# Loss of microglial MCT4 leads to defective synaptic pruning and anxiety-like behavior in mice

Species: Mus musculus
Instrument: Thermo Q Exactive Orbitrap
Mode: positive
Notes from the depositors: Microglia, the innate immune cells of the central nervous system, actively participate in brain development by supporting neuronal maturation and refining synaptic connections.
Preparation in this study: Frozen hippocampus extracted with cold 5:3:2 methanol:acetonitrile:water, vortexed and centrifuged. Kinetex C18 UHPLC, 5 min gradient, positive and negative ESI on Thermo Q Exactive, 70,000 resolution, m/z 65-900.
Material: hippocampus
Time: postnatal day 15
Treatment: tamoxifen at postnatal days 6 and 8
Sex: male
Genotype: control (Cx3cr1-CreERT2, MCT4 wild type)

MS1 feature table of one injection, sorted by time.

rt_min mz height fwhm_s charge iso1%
1.29 282.905 3.4e4 4 - -
1.29 136.931 2.8e4 3 - -
1.29 155.001 2.7e4 2 - -
1.29 85.029 2.5e4 2 - -
1.30 225.996 3.8e4 6 - -
1.30 181.123 3.2e4 4 - -
1.30 123.965 2.6e4 2 - -
1.30 152.947 1.1e5 31 - -
1.30 123.117 4.1e4 6 - -
1.30 199.133 3.4e4 4 - -
1.30 184.961 3.0e4 8 - -
1.30 190.979 2.6e4 2 - -
1.31 100.033 2.3e5 40 - -
1.31 99.055 8.1e4 54 - -
1.31 142.978 5.5e4 23 - -
1.31 223.523 3.9e4 6 - -
1.31 91.529 3.2e4 5 - -
1.31 125.003 3.0e4 1 - -
1.32 136.076 3.6e4 12 - -
1.32 143.107 3.2e4 5 - -
1.33 169.123 4.0e4 33 - -
1.33 186.956 4.7e5 42 - -
1.33 98.014 3.0e5 51 - -
1.33 84.960 2.9e5 59 - -
1.33 307.083 1.7e5 7 2 27
1.33 193.974 1.2e5 10 - -
1.33 182.977 1.0e5 12 - -
1.33 238.928 8.3e4 20 - -
1.33 208.191 6.7e4 31 - -
1.33 161.970 5.6e4 25 - -
1.33 131.979 4.0e4 7 - -
1.33 94.521 3.8e4 12 - -
1.33 120.966 3.7e4 7 - -
1.33 227.128 3.6e4 2 - -
1.33 100.039 3.0e4 4 - -
1.33 152.057 3.0e4 7 - -
1.33 132.066 3.0e4 4 - -
1.33 129.959 3.0e4 6 - -
1.33 117.970 2.9e4 4 - -
1.33 131.997 2.7e4 4 - -
1.34 68.993 3.1e5 4 - -
1.34 183.986 1.1e5 6 - -
1.34 168.920 7.6e4 12 - -
1.34 314.850 5.4e4 32 - -
1.34 100.024 5.1e4 31 - -
1.34 339.861 5.1e4 15 - -
1.34 182.996 4.5e4 6 - -
1.34 89.002 4.5e4 5 - -
1.34 226.016 3.6e4 3 - -
1.34 211.132 3.6e4 5 - -
1.34 143.981 3.5e4 6 - -
1.34 199.169 3.1e4 3 - -
1.34 100.112 3.0e4 12 - -
1.34 104.523 7.8e4 25 - -
1.34 133.975 7.8e4 6 - -
1.34 107.529 5.8e4 24 - -
1.34 214.518 5.0e4 9 - -
1.34 97.040 3.1e4 4 - -
1.34 125.982 2.4e4 3 - -
1.35 100.510 2.8e5 53 - -
1.35 236.939 1.7e5 34 - -
1.35 102.031 1.1e5 15 - -
1.35 138.986 4.3e4 21 - -
1.35 100.513 4.0e4 13 - -
1.35 269.284 4.0e4 25 - -
1.35 138.055 2.8e4 6 - -
1.35 157.123 2.7e4 1 - -
1.35 116.972 8.9e4 27 - -
1.35 269.921 4.1e4 5 - -
1.35 110.009 3.2e4 6 - -
1.35 131.082 3.1e4 10 - -
1.36 151.938 4.5e4 29 - -
1.36 107.951 3.8e4 4 - -
1.37 149.060 4.1e4 12 - -
1.37 183.138 2.5e4 2 - -
1.37 87.004 4.5e5 46 - -
1.37 100.011 3.8e5 56 - -
1.37 81.015 7.4e4 10 - -
1.37 155.071 3.7e4 4 - -
1.37 109.065 3.0e4 4 - -
1.37 199.076 2.8e4 4 - -
1.38 142.959 1.4e5 36 - -
1.38 248.901 1.0e5 20 - -
1.38 140.068 8.0e4 21 - -
1.38 88.525 6.0e4 14 - -
1.38 154.942 4.2e4 22 - -
1.38 98.517 4.1e4 3 - -
1.38 139.112 3.6e4 11 - -
1.38 125.961 3.2e4 6 - -
1.38 232.928 3.0e4 5 - -
1.39 102.970 3.8e5 23 - -
1.39 90.948 2.9e5 27 - -
1.39 120.981 2.3e5 10 - -
1.39 108.958 2.2e5 24 - -
1.39 79.520 1.2e5 20 - -
1.39 104.107 9.8e4 3 - -
1.39 230.890 6.8e4 31 - -
1.39 147.990 6.6e4 8 - -
1.39 83.536 6.2e4 45 - -
1.39 136.953 5.6e4 19 - -
1.39 170.958 5.4e4 15 - -
1.39 131.969 4.3e4 10 - -
1.39 261.037 4.1e4 4 - -
1.39 106.992 3.7e4 12 - -
1.39 106.029 3.6e4 6 - -
1.39 153.033 3.4e4 3 - -
1.39 286.855 3.1e4 4 - -
1.39 123.965 2.9e4 11 - -
1.39 130.982 2.7e4 4 - -
1.40 182.978 1.0e5 11 - -
1.40 249.970 2.6e4 4 - -
1.40 253.008 2.5e4 3 - -
1.40 132.102 2.5e4 3 - -
1.40 141.994 2.6e4 2 - -
1.40 83.086 2.6e4 2 - -
1.41 162.008 9.1e4 7 - -
1.41 140.962 9.1e4 26 - -
1.41 133.975 7.7e4 3 - -
1.41 158.973 6.4e4 8 - -
1.41 139.048 5.6e4 45 - -
1.41 254.949 5.2e4 31 - -
1.41 141.965 4.3e4 9 - -
1.41 212.001 4.0e4 7 - -
1.41 124.087 3.7e4 7 - -
1.41 112.510 3.5e4 5 - -
1.41 135.946 3.2e4 5 - -
1.41 227.128 3.0e4 3 - -
1.41 197.154 2.9e4 2 - -
1.41 72.045 2.5e4 2 - -
1.42 118.943 9.1e4 25 - -
1.42 72.009 3.6e4 10 - -
1.42 138.991 3.4e4 4 - -
1.42 100.039 3.0e4 1 - -
1.43 101.528 7.8e4 30 - -
1.43 94.547 4.4e4 13 - -
1.43 74.975 3.4e4 5 - -
1.44 99.512 6.5e5 54 - -
1.44 116.002 6.3e5 53 - -
1.44 271.916 4.9e5 41 - -
1.44 139.982 4.5e5 42 - -
1.44 176.014 2.5e5 48 - -
1.44 126.972 2.4e5 53 - -
1.44 157.974 2.1e5 26 - -
1.44 207.985 1.9e5 43 - -
1.44 298.877 1.5e5 11 - -
1.44 146.962 1.0e5 47 - -
1.44 133.975 8.6e4 2 - -
1.44 128.020 7.8e4 22 - -
1.44 289.927 7.6e4 11 - -
1.44 113.036 5.9e4 7 - -
1.44 117.970 4.9e4 3 - -
1.44 145.990 4.7e4 23 - -
1.44 97.076 4.4e4 4 - -
1.44 119.025 4.4e4 3 - -
1.44 190.979 4.2e4 8 - -
1.44 135.970 4.0e4 40 - -
1.44 199.133 3.9e4 19 - -
1.44 181.122 3.6e4 10 - -
1.44 226.016 3.3e4 5 - -
1.44 130.492 3.3e4 5 - -
1.44 77.999 6.4e5 19 - -
1.44 73.532 5.7e4 6 - -
1.44 97.534 5.1e4 7 - -
1.44 112.520 4.8e4 5 - -
1.44 173.117 3.8e4 13 - -
1.44 327.080 3.2e4 7 - -
1.44 125.003 3.2e4 5 - -
1.44 107.951 3.1e4 8 - -
1.45 68.993 3.0e5 6 - -
1.45 91.025 1.8e5 44 - -
1.45 105.520 8.4e4 9 - -
1.45 125.964 5.0e4 24 - -
1.45 168.963 2.9e4 3 - -
1.46 104.532 3.6e4 3 - -
1.46 140.951 2.9e4 3 - -
1.46 83.063 7.1e4 3 - -
1.46 183.982 4.5e4 16 - -
1.46 155.071 2.9e4 4 - -
1.46 225.996 2.8e4 4 - -
1.47 117.028 6.5e4 8 - -
1.48 114.964 3.9e5 59 - -
1.48 72.937 2.8e5 37 - -
1.48 220.935 1.7e5 8 - -
1.48 113.960 1.5e5 14 - -
1.48 160.973 1.1e5 29 - -
1.48 155.013 7.7e4 10 - -
1.48 160.970 7.4e4 26 - -
1.48 217.105 5.1e4 19 - -
1.48 131.979 4.5e4 4 - -
1.48 269.921 3.7e4 4 - -
1.48 141.965 3.7e4 3 - -
1.48 282.905 3.4e4 4 - -
1.48 137.096 3.2e4 16 - -
1.48 129.979 4.4e5 53 - -
1.48 148.977 3.2e5 35 - -
1.48 96.961 1.6e5 54 - -
1.48 226.951 9.6e4 5 - -
1.48 111.023 7.1e4 2 - -
1.48 339.860 6.5e4 7 - -
1.48 366.865 5.8e4 36 - -
